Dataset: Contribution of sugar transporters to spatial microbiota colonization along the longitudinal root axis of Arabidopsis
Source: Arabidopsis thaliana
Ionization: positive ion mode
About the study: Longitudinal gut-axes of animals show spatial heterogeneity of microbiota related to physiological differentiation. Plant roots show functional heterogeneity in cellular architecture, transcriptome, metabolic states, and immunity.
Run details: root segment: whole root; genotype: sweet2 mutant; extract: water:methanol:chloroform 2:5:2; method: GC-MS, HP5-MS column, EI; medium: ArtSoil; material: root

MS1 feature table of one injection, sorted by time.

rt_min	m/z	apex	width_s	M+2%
15.73	249.0	2.5e3	2	-
15.74	234.0	1.3e4	2	9
15.74	264.1	7.0e3	2	-
15.76	335.1	2.6e3	2	-
15.79	143.0	3.8e3	2	-
15.79	144.0	2.9e3	2	-
15.79	232.0	2.5e3	2	-
15.87	289.1	4.8e3	2	-
15.87	200.0	3.0e3	2	-
15.87	102.0	2.7e3	2	-
15.87	128.0	2.7e3	3	-
15.88	156.0	6.0e3	2	-
15.88	354.1	3.5e3	2	-
15.88	155.0	2.9e3	2	-
15.92	333.1	4.9e3	2	-
15.92	292.1	2.6e3	2	-
15.95	189.1	1.3e4	3	-
15.95	100.0	7.9e3	3	-
15.95	374.1	4.3e3	2	25
15.95	359.1	4.2e3	3	-
15.95	173.0	2.7e3	3	-
15.95	116.0	2.8e3	6	-
15.95	101.0	3.7e3	4	-
16.00	215.0	2.9e3	9	-
16.00	202.0	6.9e3	2	-
16.00	257.1	6.4e3	3	-
16.00	158.0	4.9e3	2	-
16.00	84.0	3.7e3	2	-
16.00	132.0	3.1e3	2	-
16.00	128.0	3.0e3	2	-
16.00	172.0	3.0e3	2	-
16.00	89.0	2.9e3	3	-
16.00	102.0	2.5e3	2	-
16.00	129.0	2.0e4	2	-
16.00	227.0	1.1e4	2	-
16.00	74.1	1.0e4	9	-
16.00	186.0	6.7e3	2	-
16.00	213.0	5.0e3	2	-
16.00	232.1	4.5e3	2	-
16.00	171.0	4.5e3	3	-
16.00	233.1	4.2e3	3	-
16.00	188.0	3.3e3	2	-
16.00	115.0	3.2e3	2	-
16.00	170.0	2.9e3	2	-
16.00	142.0	2.7e3	2	-
16.00	185.0	2.5e3	2	-
16.00	144.0	2.3e3	2	-
16.00	216.1	2.2e3	3	-
16.01	130.0	7.3e3	3	-
16.01	383.1	3.4e3	2	-
16.01	437.2	6.7e3	12	-
16.02	187.0	4.1e3	3	-
16.03	438.2	2.7e3	12	-
16.04	146.0	4.7e3	2	-
16.05	308.1	1.5e4	2	12
16.05	219.1	1.2e4	6	-
16.06	323.1	6.6e3	4	-
16.06	293.0	2.4e3	2	-
16.07	249.1	6.3e3	5	-
16.07	338.1	4.7e3	2	-
16.07	324.1	3.0e3	6	-
16.08	248.0	3.3e3	5	-
16.08	263.0	2.8e3	4	-
16.09	307.1	1.1e4	5	-
16.09	262.1	6.4e3	4	-
16.09	261.0	3.7e3	7	-
16.09	322.1	1.5e4	4	-
16.09	277.1	4.0e3	6	-
16.09	91.0	3.8e3	8	-
16.09	119.0	3.7e3	7	-
16.10	319.2	2.0e4	5	25
16.10	306.1	5.2e3	4	-
16.10	207.0	1.3e4	7	16
16.10	117.0	1.1e4	5	-
16.10	163.0	4.2e3	3	26
16.10	351.1	3.7e3	4	-
16.10	291.1	3.5e3	4	-
16.10	333.1	2.3e3	3	-
16.10	133.0	9.8e3	8	-
16.10	305.1	9.1e3	3	-
16.10	206.1	8.6e3	4	-
16.10	331.2	7.5e3	3	-
16.10	221.0	6.3e3	5	-
16.10	231.0	5.5e3	3	-
16.10	143.0	5.0e3	9	-
16.11	169.0	1.7e4	2	-
16.11	271.1	1.4e4	2	27
16.11	191.0	1.4e4	2	15
16.11	189.0	1.0e4	4	-
16.11	220.1	6.5e3	2	-
16.11	157.0	5.6e3	5	-
16.11	229.1	5.6e3	4	-
16.11	245.1	4.4e3	2	-
16.11	203.1	3.7e3	2	-
16.11	230.1	3.2e3	9	-
16.11	345.1	2.9e3	4	-
16.11	243.1	1.4e4	2	-
16.11	332.1	3.6e3	3	-
16.11	145.0	2.9e3	5	-
16.11	155.0	2.4e3	2	-
16.24	321.1	1.4e4	2	-
16.24	143.0	6.2e3	2	-
16.24	130.0	6.0e3	3	-
16.24	419.2	4.2e3	2	23
16.24	161.0	4.1e3	2	-
16.24	157.0	3.2e3	3	-
16.24	304.1	3.1e3	2	-
16.24	132.0	2.3e3	5	-
16.24	291.1	1.7e4	2	-
16.24	205.1	1.5e4	2	-
16.24	393.2	1.3e4	2	26
16.24	434.2	1.1e4	2	16
16.24	507.3	1.0e4	2	28
16.24	293.1	1.0e4	2	-
16.24	441.2	9.2e3	2	21
16.24	456.2	7.4e3	2	23
16.24	189.0	6.8e3	2	-
16.24	343.1	6.2e3	3	-
16.24	206.1	5.8e3	2	-
16.24	243.1	5.6e3	2	-
16.24	190.1	4.9e3	2	-
16.24	230.1	4.8e3	2	-
16.24	177.0	4.5e3	2	21
16.24	231.1	3.6e3	2	-
16.24	203.0	3.4e3	2	-
16.24	135.0	3.4e3	2	-
16.24	215.1	3.2e3	2	-
16.24	382.1	3.0e3	2	-
16.24	145.0	2.7e3	3	-
16.25	317.1	2.7e3	2	-
16.26	325.0	3.5e3	2	-
16.26	417.1	2.7e3	3	-
16.26	207.0	1.9e4	3	13
16.26	429.1	1.3e4	2	29
16.26	415.0	8.5e3	2	-
16.26	503.1	7.7e3	2	-
16.26	295.1	7.2e3	2	17
16.26	401.0	5.9e3	2	30
16.26	326.9	4.7e3	2	-
16.26	460.9	2.6e3	2	-
16.27	341.0	1.1e4	2	-
16.27	505.1	3.0e3	2	-
16.27	398.9	2.3e3	2	-
16.27	358.1	1.1e4	2	9
16.27	232.1	1.4e4	2	8
16.29	131.0	1.1e4	5	-
16.36	327.2	7.0e3	2	12
16.36	117.0	6.7e3	2	-
16.36	132.0	4.0e3	2	-
16.36	145.1	2.2e3	2	-
16.41	169.0	4.0e3	2	-
16.41	361.2	1.4e4	2	17
16.41	217.1	1.3e4	4	-
16.41	129.0	5.4e3	4	-
16.41	191.0	3.6e3	4	-
16.41	243.1	3.4e3	2	-
16.41	271.1	3.2e3	2	-
16.41	189.0	2.3e3	5	-
16.42	218.1	4.2e3	4	-
16.42	305.1	2.4e3	3	-
16.44	205.1	1.6e4	2	-
16.44	157.0	3.9e3	3	-
16.44	103.0	8.3e3	3	-
16.44	229.1	2.9e3	3	-
16.44	262.1	2.9e3	2	-
16.44	89.0	2.8e3	2	-
16.44	97.0	3.4e3	2	-
16.44	83.1	2.8e3	2	-
16.46	357.1	2.3e3	3	-
16.48	290.1	6.1e3	2	-
16.48	291.1	2.5e3	2	-
16.50	316.1	1.1e4	2	15
16.50	202.0	4.2e3	2	-
16.50	301.1	4.0e3	2	-
16.55	204.1	1.9e4	2	-
16.55	206.1	2.3e3	2	-
16.55	205.1	6.0e3	2	-
16.55	293.1	4.3e3	2	-
16.56	221.1	3.5e3	3	-
16.59	157.1	7.8e3	2	12
16.59	126.0	5.5e3	2	-
16.59	139.1	4.1e3	2	-
16.59	97.0	3.1e3	2	-
16.59	229.1	2.9e3	2	-
16.59	111.0	2.7e3	2	-
16.59	83.0	2.4e3	2	-
16.60	155.0	3.6e3	2	-
16.64	319.1	7.4e3	4	19
16.68	221.1	9.6e3	2	-
16.68	369.1	3.2e3	2	-
16.68	295.1	4.9e3	2	24
16.68	222.0	2.9e3	2	-
16.69	126.1	8.3e3	2	-
16.69	139.1	6.0e3	2	-
16.69	143.0	2.5e3	3	-
16.69	231.1	2.4e3	2	-
16.70	157.1	1.1e4	3	15
16.70	155.1	5.5e3	2	-
16.70	111.1	3.9e3	2	-
16.70	229.1	3.8e3	3	-
